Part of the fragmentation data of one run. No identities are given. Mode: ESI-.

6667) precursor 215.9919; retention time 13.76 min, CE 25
144.0069 2
215.9914 100

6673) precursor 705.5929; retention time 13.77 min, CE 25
79.9381 48
110.9262 70
168.0263 48
194.1746 50
227.2357 100
227.2583 57
336.8278 52
616.2051 58

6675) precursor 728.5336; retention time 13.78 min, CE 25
78.9171 12
80.9151 100
165.0734 2
682.6361 3
728.5399 5

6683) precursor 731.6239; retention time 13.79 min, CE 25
80.9154 12
83.0235 17
84.0075 100
110.9427 9
168.0556 10
230.8451 12
609.0087 11
646.6099 43

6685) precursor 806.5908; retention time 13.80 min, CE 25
100.9317 13
115.9188 100
126.9029 7
158.9736 77
303.2308 8
352.1334 7
399.7465 6
520.0818 7
628.5161 14
675.2863 7
720.4996 7

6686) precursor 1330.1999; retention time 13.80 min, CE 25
76.6717 51
81.7243 46
82.1513 51
227.6552 100
301.5672 47
642.2177 56
1309.1925 52

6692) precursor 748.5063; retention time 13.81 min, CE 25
126.9031 100

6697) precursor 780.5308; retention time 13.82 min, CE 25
100.9313 2
115.9187 18
126.9031 100
158.9735 19
341.7590 2

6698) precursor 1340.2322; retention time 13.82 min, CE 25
110.9311 34
146.1589 36
514.7723 34
646.6122 100
778.0489 37
1106.6445 45

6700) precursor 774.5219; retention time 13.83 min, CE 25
126.9031 100

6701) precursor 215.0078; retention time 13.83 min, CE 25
215.0078 100
215.0567 1

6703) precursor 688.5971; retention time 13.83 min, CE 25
75.8003 37
90.4666 43
131.7889 38
141.1181 42
143.4750 45
177.5502 47
190.5571 44
234.2977 38
301.5245 85
301.5576 82
688.5907 100

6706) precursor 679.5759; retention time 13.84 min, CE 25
77.4884 79
98.2709 98
108.6753 81
141.6053 88
233.6444 78
278.2677 100
636.6790 84

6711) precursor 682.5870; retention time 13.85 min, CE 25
80.5902 79
83.1446 72
90.2866 72
230.6704 100
305.7288 84
418.5660 93
484.4649 81
561.7069 89

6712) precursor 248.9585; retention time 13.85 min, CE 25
112.9838 100
180.9107 13

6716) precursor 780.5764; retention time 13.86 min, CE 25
100.9316 6
115.9190 52
126.9032 100
152.0708 3
158.9737 43
397.7557 3

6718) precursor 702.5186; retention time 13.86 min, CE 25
78.9174 8
80.9151 100
702.5172 4

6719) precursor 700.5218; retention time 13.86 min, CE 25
78.9171 100
356.6988 2
397.3838 2
653.6261 4
654.6298 10

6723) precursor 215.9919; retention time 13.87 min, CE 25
144.0070 2
215.9916 100

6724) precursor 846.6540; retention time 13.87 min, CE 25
89.0227 14
192.0442 9
197.1959 10
229.2543 13
247.1489 12
317.0478 10
357.3115 9
416.8483 11
666.0179 11
784.7103 10
786.6495 29
810.6711 21
846.6530 100

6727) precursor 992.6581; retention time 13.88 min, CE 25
112.9838 100
180.9711 9
598.3934 3
832.6366 2

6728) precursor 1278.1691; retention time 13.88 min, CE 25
112.9839 77
157.0330 73
211.2029 65
656.5684 100

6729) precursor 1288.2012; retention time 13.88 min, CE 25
126.2089 16
147.3218 16
168.0345 23
191.6929 17
273.5905 18
620.5922 100
1089.7615 18

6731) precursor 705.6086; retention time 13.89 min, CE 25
80.9146 11
82.1127 11
83.0232 21
84.0074 100
105.9428 9
360.9416 10
620.5941 38

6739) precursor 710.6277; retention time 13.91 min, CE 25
80.8991 3
85.0025 3
87.0070 4
88.0020 3
88.9861 6
89.0226 100
133.0161 3
175.0803 3
664.6187 10

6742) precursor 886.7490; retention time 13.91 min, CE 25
112.1192 3
159.1390 3
265.1461 100
330.7441 4
374.2516 4
590.1617 4
640.7489 4

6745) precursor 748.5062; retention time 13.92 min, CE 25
126.9031 100

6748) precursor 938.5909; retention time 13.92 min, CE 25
126.9031 100

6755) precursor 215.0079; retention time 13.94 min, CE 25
215.0079 100
215.0469 1
215.0569 1
215.1262 1

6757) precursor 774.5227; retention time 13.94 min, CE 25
126.9031 100

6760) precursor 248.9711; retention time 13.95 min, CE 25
112.9838 100
136.9079 3
180.9109 10
248.9713 49

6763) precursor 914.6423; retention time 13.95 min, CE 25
86.0879 9
96.9584 10
102.9550 100
147.1918 9
265.1462 34
266.1495 14
711.5621 10

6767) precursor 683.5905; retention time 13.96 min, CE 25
181.8823 81
197.0411 97
266.9232 93
402.0896 100

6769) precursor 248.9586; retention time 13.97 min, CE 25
112.9838 100
136.9083 3
180.9107 12

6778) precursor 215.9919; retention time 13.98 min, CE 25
144.0070 2
215.9914 100

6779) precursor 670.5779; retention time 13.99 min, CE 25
127.1200 3
168.0424 4
265.0587 4
310.3094 38
336.3257 47
467.6780 4
520.3430 4
624.5717 100

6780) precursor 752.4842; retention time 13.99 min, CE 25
126.9032 100

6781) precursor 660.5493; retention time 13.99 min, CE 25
174.9549 100
229.2611 79
417.4012 46

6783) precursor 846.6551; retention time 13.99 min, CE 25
126.9038 32
144.8820 26
168.0415 27
231.9763 40
284.7871 26
325.7915 27
387.2580 26
452.1173 25
511.2626 31
786.6516 38
846.6562 100

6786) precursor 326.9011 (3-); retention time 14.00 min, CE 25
87.6506 3
102.9467 18
112.9836 7
130.7964 3
146.2832 2
146.8991 4
146.9366 100
174.9537 3
190.8885 4
190.9260 90
258.8476 3
708.3334 3
966.2634 3

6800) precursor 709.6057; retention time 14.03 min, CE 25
80.5113 38
98.2769 43
130.7752 34
254.8712 41
301.5183 54
301.5541 100
314.4547 51

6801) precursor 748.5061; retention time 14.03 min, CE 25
126.9032 100

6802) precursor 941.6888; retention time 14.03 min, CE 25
112.9838 100
126.9034 3
158.1829 2
236.1026 3
293.1685 2
379.9413 2
481.2978 2
799.6646 4
813.6841 20

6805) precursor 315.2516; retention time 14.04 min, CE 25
112.9837 4
178.9460 2
178.9566 2
246.9424 3
297.2403 2
315.2516 100

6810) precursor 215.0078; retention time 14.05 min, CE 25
214.9586 1
214.9688 1
215.0076 100

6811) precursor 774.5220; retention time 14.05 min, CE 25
126.9030 100
229.2612 2

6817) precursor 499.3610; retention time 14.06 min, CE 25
90.9720 6
125.0952 89
126.9039 7
158.9757 6
187.0952 52
243.1219 45
255.2309 100
261.1324 52
376.1259 6
499.3622 42

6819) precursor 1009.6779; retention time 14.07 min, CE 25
110.9351 8
112.9837 100
162.1314 7
279.2289 25
281.2457 19
813.6749 22

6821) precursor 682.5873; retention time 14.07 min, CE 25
261.9383 98
450.7098 92
524.4235 100

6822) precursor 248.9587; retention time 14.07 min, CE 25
112.9838 100
180.9109 5

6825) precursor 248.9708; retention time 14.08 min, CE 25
112.9838 100
136.9078 2
180.9102 3
248.9713 62

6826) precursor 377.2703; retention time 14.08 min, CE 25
104.9519 100
144.8817 88
171.1180 57
255.1511 64

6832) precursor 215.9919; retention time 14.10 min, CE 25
144.0071 2
215.9915 100

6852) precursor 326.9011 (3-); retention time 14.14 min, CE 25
102.9471 14
103.8192 2
112.9837 5
143.1284 3
146.8993 5
146.9367 100
168.0501 3
174.9543 3
190.8933 2
190.9263 87
306.9672 2
676.5475 2
965.2247 3

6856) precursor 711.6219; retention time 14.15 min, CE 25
140.9024 100
221.0001 83
250.0848 80
558.7205 93

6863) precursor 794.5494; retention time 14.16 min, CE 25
109.0123 2
112.9835 3
126.9032 100
135.9567 2
779.5989 14

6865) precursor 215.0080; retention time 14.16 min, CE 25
215.0078 100
215.0468 1
215.0571 1
215.1268 1

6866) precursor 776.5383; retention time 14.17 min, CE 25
126.9031 100

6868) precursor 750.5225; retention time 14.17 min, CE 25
126.9031 100

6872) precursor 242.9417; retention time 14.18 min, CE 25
146.9593 25
174.9542 100

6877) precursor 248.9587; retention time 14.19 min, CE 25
112.9838 100
136.9081 3
180.9108 9

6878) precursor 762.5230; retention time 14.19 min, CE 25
126.9031 100

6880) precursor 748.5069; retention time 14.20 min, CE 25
81.9860 2
112.9838 55
126.9032 100
182.1704 3
197.2166 2

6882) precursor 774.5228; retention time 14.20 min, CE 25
82.9327 3
85.9410 3
126.9032 100
168.0275 3
192.9410 3
385.6991 3
462.9211 4
466.1949 3
510.6133 3

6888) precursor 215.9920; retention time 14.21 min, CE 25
144.0071 2
215.9918 100

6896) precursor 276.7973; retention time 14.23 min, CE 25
117.9918 2
126.9032 34
174.9544 3
276.7972 100

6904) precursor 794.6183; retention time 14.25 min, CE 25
80.0451 2
126.9032 84
196.9836 2
219.0645 6
287.1265 2
319.7378 2
514.3370 2
688.6234 2
764.5724 11
779.4307 5
779.5934 100
794.6179 57

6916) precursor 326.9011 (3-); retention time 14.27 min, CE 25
102.9468 13
112.9843 5
118.3566 3
126.9033 3
127.0109 3
146.8996 5
146.9366 100
150.3683 3
174.9549 3
180.8979 4
190.8896 3
190.9261 91
196.1222 3
272.7794 3
301.5549 3

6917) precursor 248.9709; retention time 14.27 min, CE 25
112.9838 100
136.9078 3
180.9108 9
180.9708 2
248.9713 64

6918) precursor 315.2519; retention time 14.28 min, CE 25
91.0206 2
112.9838 6
126.9029 2
178.8964 3
178.9565 3
246.8827 3
246.9429 5
287.2196 2
297.2421 3
315.2516 100

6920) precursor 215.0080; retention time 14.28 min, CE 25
214.9587 1
215.0079 100
215.0563 1

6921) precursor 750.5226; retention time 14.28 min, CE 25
126.9032 100

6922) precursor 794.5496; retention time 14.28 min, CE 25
126.9031 100
779.5932 7

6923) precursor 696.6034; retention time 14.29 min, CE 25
78.9062 73
168.0336 89
184.9356 100
464.2307 92
598.2662 73
650.6259 85

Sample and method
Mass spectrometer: Thermo Q Exactive Plus Orbitrap
Sample: method: negative mode, reversed phase C18; run type: pooled QC; chromatography: Reversed phase; ACQUITY UPLC CSH C18 (100 x 2.1mm,1.7um); material: Liver
Dataset: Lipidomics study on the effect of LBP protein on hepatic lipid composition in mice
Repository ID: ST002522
